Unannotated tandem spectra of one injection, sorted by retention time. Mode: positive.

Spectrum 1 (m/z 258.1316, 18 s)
[171.063, 100]
[258.132, 49]
[155.068, 31]
[104.107, 30]
[129.103, 4]
[226.091, 4]

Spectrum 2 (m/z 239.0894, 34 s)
[239.087, 100]
[221.130, 16]
[203.118, 14]
[221.093, 13]
[139.050, 11]
[136.076, 7]
[181.048, 7]
[121.040, 6]
[193.105, 6]
[70.065, 6]
[175.124, 5]
[201.003, 5]
[165.055, 4]
[84.081, 4]

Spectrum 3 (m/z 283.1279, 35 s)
[266.101, 100]
[265.118, 90]
[139.050, 65]
[147.973, 64]
[225.167, 54]
[141.079, 50]
[220.014, 48]
[67.916, 48]

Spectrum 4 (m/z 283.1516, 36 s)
[283.153, 100]
[203.023, 11]
[132.985, 4]
[81.976, 3]

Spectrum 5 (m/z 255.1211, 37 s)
[255.118, 100]
[139.050, 24]
[191.070, 9]
[121.039, 9]
[70.066, 9]
[190.954, 8]

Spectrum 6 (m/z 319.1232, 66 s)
[191.041, 100]
[319.125, 78]
[233.051, 20]
[215.041, 13]
[173.030, 9]
[189.062, 6]
[301.114, 5]
[62.982, 4]
[73.108, 3]

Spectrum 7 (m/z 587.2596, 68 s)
[201.055, 100]
[268.097, 35]
[183.044, 33]
[329.113, 28]
[203.034, 27]
[373.103, 21]
[269.082, 20]
[501.188, 18]
[251.070, 17]
[415.115, 17]
[225.056, 16]
[160.029, 15]
[227.035, 15]
[245.045, 14]
[221.044, 14]
[219.065, 12]
[227.071, 12]
[327.132, 10]
[142.018, 10]
[310.108, 8]
[313.111, 8]
[91.903, 6]
[240.158, 6]
[519.297, 6]
[521.414, 5]
[116.002, 5]
[140.957, 5]
[82.872, 4]

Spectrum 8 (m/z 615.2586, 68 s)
[319.125, 100]
[191.041, 39]
[233.051, 12]
[215.040, 6]
[615.257, 4]

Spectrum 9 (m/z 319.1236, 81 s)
[191.040, 100]
[233.051, 39]
[261.129, 23]
[173.029, 15]
[215.040, 14]
[114.029, 12]
[82.925, 11]

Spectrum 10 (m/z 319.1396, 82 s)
[319.136, 100]
[191.040, 39]
[233.051, 14]
[261.132, 10]
[173.030, 6]
[231.956, 5]
[255.067, 5]
[58.945, 4]
[64.048, 4]

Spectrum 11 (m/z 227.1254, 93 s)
[227.126, 100]
[203.939, 12]
[208.944, 9]
[125.096, 8]
[90.977, 7]
[167.071, 5]
[65.044, 4]
[216.822, 4]
[106.091, 4]
[143.855, 3]

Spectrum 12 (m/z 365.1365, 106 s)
[365.137, 100]
[347.168, 12]
[345.410, 5]

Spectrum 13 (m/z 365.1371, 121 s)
[365.137, 100]
[347.168, 44]
[91.904, 7]
[362.080, 6]
[233.071, 6]
[241.278, 6]
[347.377, 6]
[236.965, 6]
[352.225, 5]
[218.753, 5]

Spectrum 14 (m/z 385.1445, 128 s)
[385.143, 100]
[363.783, 6]

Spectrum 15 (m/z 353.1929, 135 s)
[353.194, 100]
[139.051, 9]
[107.078, 5]

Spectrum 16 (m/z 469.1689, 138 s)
[232.071, 100]
[317.085, 33]
[181.086, 31]
[209.081, 30]
[185.043, 28]
[438.148, 23]
[113.021, 21]
[259.079, 18]
[95.010, 15]
[289.108, 13]
[112.013, 13]
[243.085, 12]
[307.814, 10]
[102.018, 10]
[50.022, 7]
[61.966, 7]

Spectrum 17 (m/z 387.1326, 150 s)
[231.054, 100]
[249.065, 39]
[387.133, 28]
[213.044, 22]

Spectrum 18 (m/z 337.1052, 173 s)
[337.105, 100]
[191.056, 5]
[143.053, 4]
[115.058, 3]
[319.157, 2]
[95.049, 2]
[123.042, 1]
[158.914, 1]
[234.866, 1]

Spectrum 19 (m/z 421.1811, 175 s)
[233.076, 100]
[383.165, 15]
[421.181, 11]
[401.176, 9]
[377.143, 4]
[251.087, 4]
[125.096, 4]
[189.112, 3]

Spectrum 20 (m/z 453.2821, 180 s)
[453.284, 100]
[87.044, 11]
[89.060, 8]
[435.276, 6]
[319.963, 3]
[210.182, 3]
[198.073, 3]
[82.014, 3]

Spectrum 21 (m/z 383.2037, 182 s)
[383.202, 100]
[123.041, 24]
[139.051, 14]
[283.290, 8]
[273.824, 7]
[286.915, 7]
[188.242, 7]

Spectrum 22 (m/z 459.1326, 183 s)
[267.054, 100]
[197.012, 41]
[163.028, 38]
[285.065, 28]
[215.023, 19]
[181.038, 9]
[179.002, 8]
[89.060, 8]
[119.001, 7]
[56.965, 5]
[232.070, 5]
[145.017, 4]
[133.086, 4]
[137.012, 3]
[311.080, 3]

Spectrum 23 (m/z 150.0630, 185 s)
[150.063, 100]
[106.037, 58]
[105.034, 17]

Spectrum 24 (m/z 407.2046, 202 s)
[407.201, 100]
[251.126, 62]
[389.192, 10]
[293.135, 7]
[233.115, 6]
[167.068, 4]
[123.041, 4]
[265.140, 3]
[363.216, 3]
[174.966, 2]
[130.001, 2]
[70.033, 2]
[71.049, 2]

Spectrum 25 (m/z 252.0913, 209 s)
[247.086, 100]
[229.075, 46]
[203.096, 27]
[221.106, 14]
[56.965, 9]
[185.085, 6]
[201.081, 5]

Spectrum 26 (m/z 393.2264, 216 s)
[393.225, 100]
[277.141, 9]
[107.085, 6]
[375.216, 6]
[345.337, 6]
[111.119, 6]
[295.037, 5]
[137.096, 5]
[266.752, 5]
[109.102, 5]
[127.112, 5]
[127.076, 5]
[99.045, 4]

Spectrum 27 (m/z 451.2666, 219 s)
[451.270, 100]
[335.183, 28]
[393.229, 13]
[225.112, 9]
[251.126, 7]
[123.042, 5]
[139.051, 5]
[309.169, 5]
[244.796, 4]
[433.258, 3]
[60.014, 3]
[249.149, 3]
[150.140, 3]

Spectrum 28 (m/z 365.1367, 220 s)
[365.137, 100]
[243.101, 6]
[107.086, 5]
[165.091, 5]
[201.048, 5]
[93.070, 5]
[109.101, 4]
[203.785, 4]

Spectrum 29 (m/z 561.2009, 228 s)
[323.081, 100]
[295.086, 47]
[197.012, 45]
[215.023, 26]
[313.096, 14]
[341.092, 10]
[179.002, 9]
[256.908, 3]

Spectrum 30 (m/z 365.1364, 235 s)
[365.136, 100]
[163.112, 5]
[132.062, 4]
[133.821, 4]

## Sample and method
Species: Homo sapiens
Mass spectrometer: Q Exactive
Study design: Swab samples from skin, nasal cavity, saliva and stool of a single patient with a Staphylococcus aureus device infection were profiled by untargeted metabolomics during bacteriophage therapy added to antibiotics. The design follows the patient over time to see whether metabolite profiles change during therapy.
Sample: clinical group: Staphylococcus aureus device infection; treatment: bacteriophage therapy with antibiotics; material: skin swab; method: C18 reverse phase, positive ESI, Q Exactive; extract: ethanol-water (1:1); time: day 3
Title: Bacteriophage
MassIVE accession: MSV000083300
